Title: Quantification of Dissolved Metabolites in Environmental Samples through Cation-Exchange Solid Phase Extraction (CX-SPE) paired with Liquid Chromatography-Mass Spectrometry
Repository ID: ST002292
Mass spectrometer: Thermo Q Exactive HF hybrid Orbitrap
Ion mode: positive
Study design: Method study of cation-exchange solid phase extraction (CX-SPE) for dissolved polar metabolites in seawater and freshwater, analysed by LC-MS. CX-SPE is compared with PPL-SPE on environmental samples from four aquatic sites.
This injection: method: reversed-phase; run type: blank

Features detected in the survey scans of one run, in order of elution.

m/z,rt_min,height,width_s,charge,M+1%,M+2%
366.024,1.04,9.2e4,4,-,-,-
342.945,1.04,8.7e4,4,-,-,-
332.002,1.04,7.2e4,4,-,-,-
220.027,1.04,6.7e4,4,-,-,-
542.022,1.04,6.7e4,3,-,-,-
524.995,1.04,5.8e4,3,-,-,-
172.097,1.05,4.0e5,3,-,-,-
141.034,1.05,3.6e5,2,-,-,-
398.022,1.05,1.5e5,2,-,-,-
154.050,1.05,1.4e5,4,-,-,-
194.045,1.05,1.1e5,4,-,-,-
237.054,1.05,9.2e4,5,-,-,-
214.253,1.05,7.7e4,6,-,-,-
167.082,1.05,6.4e4,10,-,-,-
137.071,1.05,2.3e5,3,-,-,-
113.024,1.05,1.6e5,4,-,-,-
183.988,1.05,6.8e4,1,-,-,-
99.045,1.06,4.2e5,3,-,-,-
196.028,1.06,3.0e5,3,-,-,-
119.031,1.06,1.7e5,3,-,-,-
116.529,1.06,1.5e5,3,-,-,-
173.012,1.06,1.3e5,3,-,-,-
107.523,1.06,7.1e4,2,-,-,-
124.076,1.06,3.5e5,6,-,-,-
110.522,1.06,1.5e5,2,-,-,-
187.094,1.06,1.4e5,2,-,-,-
210.007,1.06,8.9e4,3,-,-,-
139.544,1.06,6.4e4,3,-,-,-
232.154,1.06,6.3e4,2,-,-,-
228.160,1.07,3.3e5,5,-,-,-
173.071,1.07,2.2e5,3,-,-,-
279.075,1.07,1.8e5,2,-,-,-
233.079,1.07,1.6e5,2,-,-,-
128.036,1.07,1.6e5,3,-,-,-
141.066,1.07,8.5e4,3,-,-,-
133.086,1.07,3.1e5,3,-,-,-
412.043,1.07,3.0e5,2,-,-,-
115.076,1.07,3.0e5,3,-,-,-
147.056,1.07,1.9e5,1,-,-,-
177.112,1.07,1.5e5,2,-,-,-
453.069,1.07,1.4e5,2,-,-,-
127.058,1.07,1.2e5,2,-,-,-
155.560,1.07,1.0e5,2,-,-,-
126.044,1.07,9.8e4,2,-,-,-
137.552,1.07,9.1e4,1,-,-,-
165.112,1.07,8.0e4,2,-,-,-
169.068,1.07,7.8e4,3,-,-,-
95.061,1.07,7.2e4,3,-,-,-
258.080,1.07,6.3e4,2,-,-,-
114.534,1.08,3.4e5,2,-,-,-
231.084,1.08,3.3e5,3,-,-,-
152.128,1.08,3.1e5,3,-,-,-
135.102,1.08,3.0e5,3,-,-,-
144.052,1.08,2.2e5,3,-,-,-
246.070,1.08,1.6e5,3,-,-,-
209.102,1.08,1.5e5,3,-,-,-
168.060,1.08,1.4e5,2,-,-,-
117.091,1.08,1.2e5,3,-,-,-
222.508,1.08,1.2e5,3,-,-,-
103.026,1.08,7.6e4,2,-,-,-
132.544,1.08,7.6e4,3,-,-,-
237.060,1.08,7.3e4,2,-,-,-
428.015,1.08,7.0e4,1,-,-,-
154.097,1.08,6.6e4,2,-,-,-
226.129,1.08,6.0e4,2,-,-,-
172.102,1.08,6.0e4,1,-,-,-
269.086,1.09,4.3e5,2,-,-,-
232.583,1.09,3.8e5,2,2,19,-
132.072,1.09,3.5e5,2,-,-,-
215.028,1.09,3.4e5,3,-,-,-
159.054,1.09,3.3e5,2,-,-,-
114.049,1.09,3.2e5,2,-,-,-
272.027,1.09,3.0e5,2,-,-,-
205.044,1.09,2.8e5,2,-,-,-
219.054,1.09,2.6e5,3,-,-,-
135.548,1.09,2.6e5,2,-,-,-
112.076,1.09,2.3e5,3,-,-,-
231.000,1.09,2.1e5,2,-,-,-
234.077,1.09,2.0e5,2,-,-,-
254.160,1.09,2.0e5,3,-,-,-
137.046,1.09,1.9e5,2,-,-,-
340.117,1.09,1.8e5,2,-,-,-
299.090,1.09,1.8e5,2,-,-,-
167.068,1.09,1.6e5,3,-,-,-
232.081,1.09,1.6e5,3,-,-,-
212.069,1.09,1.5e5,2,-,-,-
116.547,1.09,1.4e5,3,-,-,-
235.596,1.09,1.4e5,1,-,-,-
138.566,1.09,1.3e5,3,-,-,-
251.075,1.09,1.3e5,2,-,-,-
153.057,1.09,1.2e5,2,-,-,-
246.026,1.09,1.1e5,2,-,-,-
248.003,1.09,1.1e5,2,-,-,-
317.101,1.09,1.1e5,1,-,-,-
168.066,1.09,1.1e5,3,-,-,-
287.052,1.09,1.0e5,3,-,-,-
345.096,1.09,1.0e5,1,-,-,-
175.039,1.09,9.5e4,3,-,-,-
267.048,1.09,9.0e4,2,-,-,-
277.103,1.09,9.0e4,1,-,-,-
289.029,1.09,8.8e4,2,-,-,-
112.031,1.09,8.1e4,2,-,-,-
264.036,1.09,7.7e4,2,-,-,-
150.049,1.09,7.5e4,1,-,-,-
275.998,1.09,7.1e4,2,-,-,-
221.045,1.09,7.0e4,2,-,-,-
249.011,1.09,7.0e4,2,-,-,-
141.055,1.09,6.6e4,7,-,-,-
187.033,1.09,6.6e4,2,-,-,-
261.143,1.09,6.2e4,22,-,-,-
140.034,1.09,2.9e5,5,-,-,-
221.075,1.09,1.9e5,3,-,-,-
155.068,1.09,1.5e5,3,-,-,-
257.186,1.09,1.3e5,3,-,-,-
136.087,1.09,9.5e4,2,-,-,-
223.054,1.09,8.3e4,3,-,-,-
340.007,1.09,7.8e4,2,-,-,-
114.964,1.09,7.4e4,121,-,-,-
252.123,1.09,6.0e4,10,-,-,-
191.139,1.10,2.7e5,3,-,-,-
180.159,1.10,1.6e5,3,-,-,-
124.039,1.10,2.3e5,4,-,-,-
110.522,1.10,1.1e5,3,-,-,-
300.202,1.10,9.6e4,3,-,-,-
208.118,1.10,9.3e4,2,-,-,-
272.170,1.10,7.7e4,3,-,-,-
125.036,1.11,1.5e5,2,-,-,-
99.014,1.11,1.2e5,4,-,-,-
185.559,1.11,7.2e4,13,-,-,-
277.126,1.11,7.1e4,3,-,-,-
208.097,1.11,1.0e5,4,-,-,-
259.115,1.11,8.5e4,4,-,-,-
183.113,1.11,7.9e4,4,-,-,-
322.017,1.11,7.1e4,2,-,-,-
183.988,1.11,6.8e4,3,-,-,-
204.065,1.11,5.9e4,1,-,-,-
218.012,1.12,8.8e4,2,-,-,-
126.119,1.12,6.0e4,3,-,-,-
173.130,1.12,4.5e5,3,-,-,-
109.092,1.12,1.0e5,3,-,-,-
204.123,1.12,9.0e4,4,-,-,-
164.107,1.12,6.8e4,10,-,-,-
111.092,1.12,6.5e4,7,-,-,-
189.066,1.12,6.4e4,6,-,-,-
108.086,1.12,6.0e4,3,-,-,-
186.113,1.13,3.2e5,3,-,-,-
120.081,1.13,2.3e5,3,-,-,-
151.087,1.13,7.6e4,4,-,-,-
132.066,1.13,7.6e4,5,-,-,-
137.096,1.13,7.5e4,6,-,-,-
157.086,1.13,6.0e4,5,-,-,-
114.055,1.13,2.2e5,6,-,-,-
117.960,1.13,6.6e4,39,-,-,-
348.033,1.14,2.9e5,3,-,-,-
302.001,1.14,6.7e4,3,-,-,-
325.017,1.14,1.8e5,3,-,-,-
322.979,1.14,1.3e5,4,-,-,-
283.990,1.14,9.9e4,3,-,-,-
222.508,1.14,8.0e4,5,-,-,-
318.983,1.14,7.5e4,4,-,-,-
179.082,1.14,6.0e4,6,-,-,-
181.026,1.15,2.1e5,3,-,-,-
139.087,1.15,1.6e5,5,-,-,-
222.076,1.15,9.7e4,3,-,-,-
230.970,1.15,7.8e4,3,-,-,-
354.033,1.15,6.6e4,9,-,-,-
201.124,1.15,6.5e4,4,-,-,-
226.084,1.15,1.3e5,3,-,-,-
132.102,1.17,1.9e5,3,-,-,-
171.063,1.17,7.6e4,2,-,-,-
222.149,1.18,9.8e4,7,-,-,-
136.076,1.18,2.0e5,3,-,-,-
122.097,1.18,1.8e5,6,-,-,-
103.087,1.18,1.4e5,2,-,-,-
220.108,1.18,7.3e4,3,-,-,-
169.086,1.18,6.1e4,35,-,-,-
141.037,1.18,5.8e4,2,-,-,-
124.076,1.19,2.9e5,3,-,-,-
110.522,1.19,1.2e5,2,-,-,-
180.066,1.19,1.1e5,6,-,-,-
99.014,1.19,7.9e4,5,-,-,-
127.076,1.19,1.3e5,12,-,-,-
149.955,1.19,1.0e5,3,-,-,-
151.953,1.19,9.3e4,2,-,-,-
165.112,1.20,3.3e5,3,-,-,-
187.094,1.20,2.7e5,3,-,-,-
210.170,1.20,1.6e5,3,-,-,-
182.139,1.20,8.5e4,3,-,-,-
213.925,1.21,1.0e5,4,3,34,-
194.081,1.21,8.2e4,4,-,-,-
248.051,1.21,6.5e4,170,-,-,-
140.071,1.22,2.0e5,3,1,18,-
119.061,1.22,1.6e5,3,-,-,-
117.091,1.23,2.6e5,3,-,-,-
152.128,1.23,2.0e5,3,-,-,-
149.940,1.23,1.3e5,159,-,-,-
219.054,1.23,9.7e4,3,-,-,-
99.014,1.23,9.6e4,2,-,-,-
128.055,1.23,7.6e4,2,-,-,-
116.547,1.23,7.6e4,4,-,-,-
183.989,1.23,7.4e4,14,-,-,-
208.118,1.24,7.8e4,3,-,-,-
182.081,1.24,5.8e4,13,-,-,-
130.006,1.24,2.3e5,3,-,-,-
231.995,1.24,7.4e4,15,-,-,-
162.066,1.24,6.8e4,3,-,-,-
183.113,1.25,1.8e5,3,-,-,-
230.048,1.25,1.6e5,3,-,-,-
199.115,1.25,9.0e4,4,-,-,-
119.090,1.25,7.0e4,122,-,-,-
203.023,1.26,8.4e4,4,-,-,-
232.058,1.26,3.3e5,3,1,13,-
166.050,1.26,2.1e5,5,-,-,-
214.906,1.26,6.5e4,13,-,-,-
148.039,1.27,2.1e5,5,-,-,-
128.071,1.27,1.5e5,4,-,-,-
188.032,1.27,1.3e5,5,-,-,-
110.522,1.27,1.3e5,5,-,-,-
211.108,1.27,6.5e4,5,-,-,-
180.102,1.27,2.1e5,5,-,-,-
99.014,1.27,1.1e5,4,-,-,-
199.096,1.27,6.0e4,5,-,-,-
138.091,1.28,2.1e5,5,-,-,-
119.049,1.28,1.3e5,2,-,-,-
214.125,1.28,1.1e5,3,-,-,-
262.165,1.28,5.8e4,4,-,-,-
197.100,1.28,3.1e5,3,-,-,-
173.071,1.28,2.7e5,5,-,-,-
110.522,1.28,1.1e5,3,-,-,-
142.123,1.28,6.3e4,6,-,-,-
244.086,1.29,4.4e5,3,-,-,-
221.070,1.29,2.9e5,3,-,-,-
129.062,1.29,2.0e5,2,-,-,-
139.050,1.29,1.9e5,3,-,-,-
141.089,1.29,1.8e5,3,-,-,-
219.032,1.29,1.7e5,3,-,-,-
120.057,1.29,1.4e5,3,-,-,-
206.085,1.29,1.1e5,3,-,-,-
321.159,1.29,8.8e4,2,-,-,-
117.555,1.29,6.8e4,2,-,-,-
140.034,1.29,2.0e5,5,-,-,-
140.570,1.29,1.1e5,3,-,-,-
239.048,1.29,6.0e4,2,-,-,-
101.097,1.29,5.8e4,3,-,-,-
135.044,1.30,1.3e5,10,-,-,-
141.062,1.30,8.5e4,2,-,-,-
163.075,1.30,6.9e4,13,-,-,-
134.060,1.31,4.0e5,3,1,11,-
107.086,1.31,2.3e5,4,-,-,-
206.175,1.31,1.5e5,3,-,-,-
224.128,1.31,1.2e5,4,-,-,-
250.144,1.31,1.1e5,3,-,-,-
245.070,1.31,9.7e4,2,-,-,-
345.033,1.31,6.1e4,2,-,-,-
106.066,1.31,2.2e5,3,-,-,-
158.118,1.31,1.5e5,8,-,-,-
132.004,1.31,1.3e5,130,-,-,-
129.554,1.31,9.5e4,2,-,-,-
224.165,1.31,7.5e4,4,-,-,-
99.045,1.32,3.9e5,4,-,-,-
304.007,1.32,7.8e4,3,-,-,-
97.008,1.32,6.3e4,28,-,-,-
139.052,1.32,1.4e5,2,-,-,-
184.986,1.32,1.1e5,166,-,-,-
264.160,1.32,9.2e4,3,-,-,-
323.102,1.32,8.6e4,2,-,-,-
177.112,1.32,7.7e4,2,-,-,-
163.050,1.32,7.7e4,3,-,-,-
172.977,1.32,6.0e4,107,-,-,-
277.105,1.33,2.4e5,3,-,-,-
133.086,1.33,1.1e5,2,-,-,-
152.036,1.33,7.9e4,113,-,-,-
179.128,1.33,6.7e4,6,-,-,-
220.051,1.33,6.0e4,61,-,-,-
201.110,1.33,1.9e5,3,-,-,-
147.055,1.33,1.4e5,3,-,-,-
209.139,1.33,1.1e5,3,-,-,-
170.081,1.33,7.9e4,4,-,-,-
224.186,1.33,7.7e4,2,-,-,-
173.129,1.34,1.4e5,3,-,-,-
127.047,1.34,8.0e4,6,-,-,-
316.197,1.34,3.5e5,5,1,15,-
253.128,1.34,2.1e5,4,-,-,-
270.155,1.34,2.0e5,4,-,-,-
275.110,1.34,1.9e5,4,-,-,-
208.028,1.34,1.5e5,3,-,-,-
99.081,1.34,1.5e5,11,-,-,-
231.120,1.34,1.1e5,3,-,-,-
138.555,1.34,8.8e4,4,-,-,-
217.039,1.34,7.8e4,4,-,-,-
125.031,1.34,6.1e4,3,-,-,-
298.186,1.35,2.8e5,4,1,16,-
344.228,1.35,1.1e5,5,-,-,-
321.152,1.35,7.0e4,5,-,-,-
127.076,1.35,1.5e5,4,-,-,-
183.988,1.35,7.3e4,2,-,-,-
110.522,1.36,1.3e5,5,-,-,-
99.014,1.36,1.0e5,5,-,-,-
138.055,1.36,1.7e5,7,-,-,-
109.065,1.36,1.0e5,12,-,-,-
326.217,1.36,7.6e4,4,-,-,-
239.103,1.36,5.9e4,2,-,-,-
339.032,1.37,3.8e5,3,1,14,-
184.133,1.37,3.8e5,3,-,-,-
267.134,1.37,3.6e5,3,1,13,-
298.006,1.37,2.2e5,3,-,-,-
183.102,1.37,2.1e5,2,-,-,-
222.076,1.37,1.9e5,2,-,-,-
162.055,1.37,1.9e5,2,-,-,-
150.085,1.37,1.7e5,5,-,-,-
332.999,1.37,1.6e5,3,-,-,-
316.017,1.37,1.5e5,3,-,-,-
252.144,1.37,1.2e5,3,-,-,-
187.050,1.37,6.6e4,4,-,-,-
142.098,1.37,6.2e4,3,-,-,-
109.029,1.37,5.8e4,2,-,-,-
336.994,1.38,4.0e5,3,1,14,-
166.086,1.38,2.7e5,3,1,10,-
244.986,1.38,1.9e5,4,-,-,-
497.037,1.38,1.8e5,2,-,-,-
326.001,1.38,1.1e5,3,-,-,-
305.044,1.38,9.5e4,3,-,-,-
264.181,1.38,8.2e4,2,-,-,-
312.012,1.38,8.1e4,3,-,-,-
327.039,1.38,7.1e4,2,-,-,-
493.078,1.38,7.0e4,2,-,-,-
279.995,1.38,6.8e4,3,-,-,-
378.021,1.38,6.4e4,3,-,-,-
244.058,1.38,6.3e4,3,-,-,-
303.142,1.38,2.1e5,5,-,-,-
367.027,1.38,1.5e5,3,-,-,-
210.044,1.38,9.0e4,4,-,-,-
214.906,1.38,6.2e4,6,-,-,-
123.536,1.38,5.9e4,5,-,-,-
211.115,1.39,1.5e5,2,-,-,-
182.118,1.39,7.2e4,4,-,-,-
97.040,1.39,7.1e4,4,-,-,-
196.060,1.39,6.1e4,6,-,-,-
153.055,1.39,5.8e4,3,-,-,-
146.060,1.39,9.1e4,4,-,-,-
228.142,1.39,6.4e4,2,-,-,-
113.060,1.40,3.4e5,5,-,-,-
184.170,1.40,1.6e5,4,-,-,-
143.070,1.40,1.2e5,6,-,-,-
222.113,1.40,7.4e4,8,-,-,-
183.988,1.40,6.5e4,5,-,-,-
157.043,1.41,2.9e5,3,-,-,-
168.102,1.41,8.9e4,5,-,-,-
197.941,1.41,2.1e5,2,-,-,-
127.039,1.41,1.5e5,4,-,-,-
137.060,1.41,9.5e4,10,-,-,-
169.047,1.41,8.9e4,3,-,-,-
122.529,1.41,6.4e4,4,-,-,-
185.117,1.41,5.8e4,4,-,-,-
226.039,1.42,1.5e5,4,-,-,-
173.081,1.42,8.4e4,2,-,-,-
174.055,1.42,6.2e4,4,-,-,-
230.048,1.42,2.6e5,3,-,-,-
134.036,1.42,1.4e5,4,-,-,-
129.055,1.42,1.1e5,7,-,-,-
242.011,1.42,6.2e4,4,-,-,-
125.108,1.43,6.3e4,3,-,-,-
165.102,1.43,6.2e4,4,-,-,-
239.175,1.43,4.3e5,3,1,14,-
350.012,1.43,1.8e5,2,-,-,-
160.076,1.43,1.3e5,5,-,-,-
178.050,1.43,8.1e4,5,-,-,-
368.023,1.44,6.1e4,3,-,-,-
155.045,1.45,1.3e5,4,-,-,-
391.039,1.45,1.2e5,3,-,-,-
183.102,1.45,1.0e5,2,-,-,-
160.133,1.45,9.6e4,3,-,-,-
206.118,1.45,6.5e4,4,-,-,-
236.164,1.45,7.9e4,7,-,-,-
194.081,1.45,5.9e4,4,-,-,-
136.051,1.46,1.9e5,3,-,-,-
142.086,1.47,1.7e5,4,-,-,-
208.133,1.47,1.1e5,9,-,-,-
213.277,1.47,7.7e4,9,-,-,-
214.906,1.47,7.6e4,7,-,-,-
130.065,1.47,4.4e5,4,1,9,-
157.086,1.47,1.0e5,17,-,-,-
180.102,1.48,1.8e5,6,-,-,-
125.060,1.48,1.4e5,5,-,-,-
110.522,1.48,1.2e5,4,-,-,-
155.118,1.48,2.0e5,3,-,-,-
99.014,1.49,1.0e5,11,-,-,-
146.060,1.49,9.6e4,3,-,-,-
185.117,1.49,7.6e4,5,-,-,-
128.107,1.51,1.4e5,32,-,-,-
210.149,1.51,9.7e4,5,-,-,-
152.071,1.52,1.3e5,3,-,-,-
209.139,1.52,1.1e5,3,-,-,-
254.196,1.52,7.7e4,3,-,-,-
231.120,1.52,6.7e4,3,-,-,-
169.050,1.52,6.4e4,4,-,-,-
185.117,1.53,8.1e4,3,-,-,-
197.100,1.53,9.8e4,3,-,-,-
154.050,1.53,7.4e4,13,-,-,-
179.128,1.54,1.8e5,3,-,-,-
